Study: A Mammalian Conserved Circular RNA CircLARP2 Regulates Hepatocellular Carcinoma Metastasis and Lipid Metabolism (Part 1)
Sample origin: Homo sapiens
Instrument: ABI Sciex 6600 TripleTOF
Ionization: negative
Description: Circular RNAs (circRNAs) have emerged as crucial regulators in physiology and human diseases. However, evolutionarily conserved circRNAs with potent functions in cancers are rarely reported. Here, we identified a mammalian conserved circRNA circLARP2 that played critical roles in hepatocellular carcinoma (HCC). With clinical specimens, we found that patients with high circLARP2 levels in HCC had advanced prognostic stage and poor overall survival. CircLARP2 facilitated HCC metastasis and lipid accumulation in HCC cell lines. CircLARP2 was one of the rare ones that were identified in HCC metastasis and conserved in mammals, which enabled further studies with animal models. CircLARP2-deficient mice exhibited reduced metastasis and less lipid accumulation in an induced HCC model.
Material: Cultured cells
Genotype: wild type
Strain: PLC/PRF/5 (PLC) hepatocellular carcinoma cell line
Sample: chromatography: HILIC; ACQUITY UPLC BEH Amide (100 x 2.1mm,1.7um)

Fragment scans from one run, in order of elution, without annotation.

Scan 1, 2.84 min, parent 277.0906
277.089, 171
259.075, 171
258.923, 256
240.920, 85
240.907, 256
222.992, 85
222.051, 85
189.051, 85
173.046, 999
147.042, 256
145.035, 85
130.083, 171
129.037, 256
101.024, 85
85.030, 85
85.011, 171
43.000, 256

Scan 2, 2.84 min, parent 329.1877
310.983, 999
257.923, 313
257.909, 157
240.900, 157
226.962, 157
224.943, 157
214.910, 157
173.045, 626
162.999, 157
158.059, 157
154.953, 157
154.947, 470
147.047, 157
136.937, 313
129.027, 157
123.941, 157
74.022, 157
72.993, 157
61.989, 626
61.983, 313
59.016, 313
43.001, 626

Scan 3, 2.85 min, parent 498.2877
496.715, 200
481.085, 200
480.293, 400
480.269, 200
463.073, 200
448.343, 200
426.271, 200
364.047, 200
346.050, 200
326.058, 400
301.211, 200
292.078, 200
291.082, 200
284.261, 200
283.267, 200
207.008, 200
206.021, 400
173.989, 200
163.001, 200
154.947, 200
134.045, 999
113.036, 200

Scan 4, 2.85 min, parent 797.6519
797.647, 999
745.543, 31
739.532, 91
739.486, 15
690.573, 41
689.550, 543
688.536, 62
687.541, 492
687.099, 8
685.383, 8
680.470, 8
680.441, 8
673.546, 15
673.531, 15
659.528, 8
659.503, 8
281.251, 8
168.053, 8
168.039, 15
94.978, 8
94.925, 48
92.929, 38

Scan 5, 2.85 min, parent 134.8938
134.896, 164
99.926, 999
99.622, 55

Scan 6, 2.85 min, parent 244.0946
174.031, 500
128.035, 999
111.030, 500

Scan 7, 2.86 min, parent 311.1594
276.065, 999
275.069, 999
235.140, 500
224.945, 500
217.131, 500
202.059, 500
185.058, 500
178.038, 500
163.038, 500
163.013, 500
160.109, 500
150.049, 500
135.051, 999
123.079, 500
121.053, 500
41.995, 500

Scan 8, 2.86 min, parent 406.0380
388.122, 250
370.962, 500
370.054, 250
369.972, 250
369.956, 999
352.038, 749
332.266, 250
283.232, 250
271.106, 500
271.089, 999
258.903, 250
237.233, 250
237.216, 250
233.021, 250
232.922, 250
227.198, 500
157.022, 250
134.052, 500
124.039, 500
98.028, 500

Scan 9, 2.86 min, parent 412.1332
353.046, 145
323.087, 145
292.090, 145
271.092, 145
260.008, 145
230.134, 145
196.033, 145
187.095, 999
169.079, 145
134.045, 726
125.096, 290
124.036, 145
119.984, 145

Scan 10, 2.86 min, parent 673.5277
673.535, 999
362.904, 20
283.249, 20
255.226, 20
196.041, 20
187.101, 40
168.039, 20
144.871, 20
134.042, 20

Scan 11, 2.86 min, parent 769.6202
769.618, 999
767.196, 30
735.541, 30
735.324, 15
717.569, 15
717.524, 30
686.539, 142
686.510, 61
685.513, 442
683.498, 15
676.430, 15
674.513, 15
673.510, 61
661.533, 15
661.529, 30
661.515, 30
433.777, 15
305.234, 15
281.247, 15
94.926, 30
92.925, 15
62.965, 15

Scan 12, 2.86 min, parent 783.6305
783.637, 756
770.648, 115
770.609, 192
770.546, 38
769.638, 999
769.533, 38
769.466, 38
735.484, 38
731.583, 77
719.517, 38
717.592, 38
686.517, 38
685.575, 38
685.527, 192
685.494, 115
673.535, 77
661.511, 38
281.242, 38
94.921, 38

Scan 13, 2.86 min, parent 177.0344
66.012, 999

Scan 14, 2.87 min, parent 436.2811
267.173, 400
239.237, 400
235.136, 400
229.067, 400
223.147, 200
211.131, 200
205.042, 200
204.059, 200
196.035, 999
193.976, 200
189.059, 200
187.034, 200
178.126, 200
147.044, 200
140.977, 200
140.009, 800
134.045, 400
125.071, 200
113.017, 200
98.022, 400
78.962, 800
74.023, 200

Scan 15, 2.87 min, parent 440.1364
440.139, 236
436.271, 999
423.028, 236
423.011, 236
405.000, 236
335.993, 118
306.086, 118
305.101, 355
305.079, 867
287.071, 118
266.982, 236
266.975, 236
265.989, 118
239.233, 118
197.110, 118
196.037, 236
157.032, 118
152.991, 118
147.049, 236
135.045, 118
134.044, 664
78.952, 118

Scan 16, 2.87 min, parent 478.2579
478.257, 39
440.130, 39
344.095, 322
343.090, 201
305.077, 39
283.267, 39
281.247, 375
254.219, 39
253.215, 999
242.049, 79
210.042, 20
196.039, 39
195.003, 20
166.025, 20
142.068, 20
140.006, 59
134.050, 20
134.041, 59
96.969, 39
78.966, 20
78.959, 59
44.998, 99

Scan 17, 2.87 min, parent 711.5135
709.537, 19
709.485, 38
709.410, 19
663.045, 19
662.556, 19
662.542, 94
661.533, 629
661.356, 19
660.529, 106
660.475, 38
659.511, 999
659.428, 19
657.495, 19
657.463, 19
657.423, 19
499.290, 19
344.090, 19
281.249, 19
253.217, 56
134.049, 19

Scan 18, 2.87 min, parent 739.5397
739.532, 28
690.555, 32
689.551, 505
688.551, 97
687.541, 999
685.520, 36
168.046, 16

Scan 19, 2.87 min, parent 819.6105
819.599, 33
770.617, 33
770.554, 22
769.626, 297
767.624, 22
767.600, 33
745.555, 22
739.578, 22
739.551, 44
739.513, 33
737.531, 22
690.580, 55
690.525, 33
689.551, 647
688.536, 142
687.541, 999
685.520, 44
685.380, 11
685.351, 11
680.478, 11
664.453, 11
659.511, 11

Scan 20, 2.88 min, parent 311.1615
311.164, 250
250.081, 999
250.049, 250
237.077, 500
202.051, 250
163.006, 250
134.031, 250
116.050, 250
42.998, 749

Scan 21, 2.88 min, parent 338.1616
311.161, 333
294.195, 333
276.065, 666
275.888, 333
250.087, 333
218.117, 333
167.097, 333
166.092, 333
164.000, 333
147.045, 999
129.031, 333
42.998, 333

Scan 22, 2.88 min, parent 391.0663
372.949, 500
352.223, 500
340.220, 500
337.063, 500
308.231, 500
290.232, 500
268.060, 500
259.079, 500
256.953, 500
224.952, 500
218.094, 500
216.092, 999
207.023, 500
206.996, 500
191.058, 500
164.005, 500
163.008, 999
147.049, 999
111.020, 500
59.012, 500

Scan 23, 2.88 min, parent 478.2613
344.087, 460
343.095, 299
282.254, 35
281.247, 434
254.753, 18
254.219, 70
253.217, 999
242.040, 18
229.059, 18
214.030, 18
204.085, 18
199.040, 18
196.033, 53
195.013, 35
158.055, 18
155.077, 18
142.067, 35
140.013, 94
134.042, 35
78.952, 18
44.999, 53
42.999, 18

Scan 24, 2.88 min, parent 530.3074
480.309, 301
479.139, 151
478.343, 226
478.331, 151
478.282, 151
344.095, 377
343.095, 151
333.266, 75
305.246, 151
303.224, 75
282.254, 151
281.256, 637
255.235, 545
254.215, 75
253.237, 149
253.219, 999
242.042, 75
224.072, 75
224.061, 75
214.040, 75
196.037, 75
134.047, 151

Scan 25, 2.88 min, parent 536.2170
536.222, 109
494.126, 109
480.306, 219
480.281, 109
479.287, 109
479.253, 109
478.297, 219
478.263, 328
343.100, 109
311.300, 109
307.250, 109
305.251, 328
282.251, 109
281.244, 219
266.150, 109
255.247, 219
255.224, 219
255.211, 109
253.217, 999
140.011, 109
44.997, 109

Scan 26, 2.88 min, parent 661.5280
661.526, 999
659.460, 17
478.297, 17
478.248, 17
305.241, 17
253.210, 17
168.041, 50

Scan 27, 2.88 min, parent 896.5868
896.588, 646
893.746, 11
886.556, 163
886.468, 11
885.531, 999
884.574, 11
884.553, 42
884.490, 21
883.529, 119
882.748, 21
861.598, 21
860.587, 139
858.602, 21
858.565, 11
725.522, 11
723.484, 21
687.545, 11
579.288, 11
417.239, 11
297.043, 11
92.924, 11
89.023, 11

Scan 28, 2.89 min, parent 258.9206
240.920, 250
240.902, 999
214.917, 250
214.908, 500
198.963, 250
181.133, 250
124.114, 250
123.055, 250
74.027, 999
42.998, 250

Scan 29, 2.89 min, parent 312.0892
294.072, 333
276.065, 666
266.085, 333
250.078, 999
240.911, 333
232.065, 666
222.091, 333
202.051, 333
196.153, 333
184.040, 333
172.052, 333
148.044, 666
148.034, 333
44.997, 333
42.995, 333

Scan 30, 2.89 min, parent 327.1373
281.148, 333
250.074, 333
191.122, 333
135.040, 333
134.047, 333
123.055, 666
111.055, 333
74.026, 999
59.013, 333
57.035, 666
41.998, 333
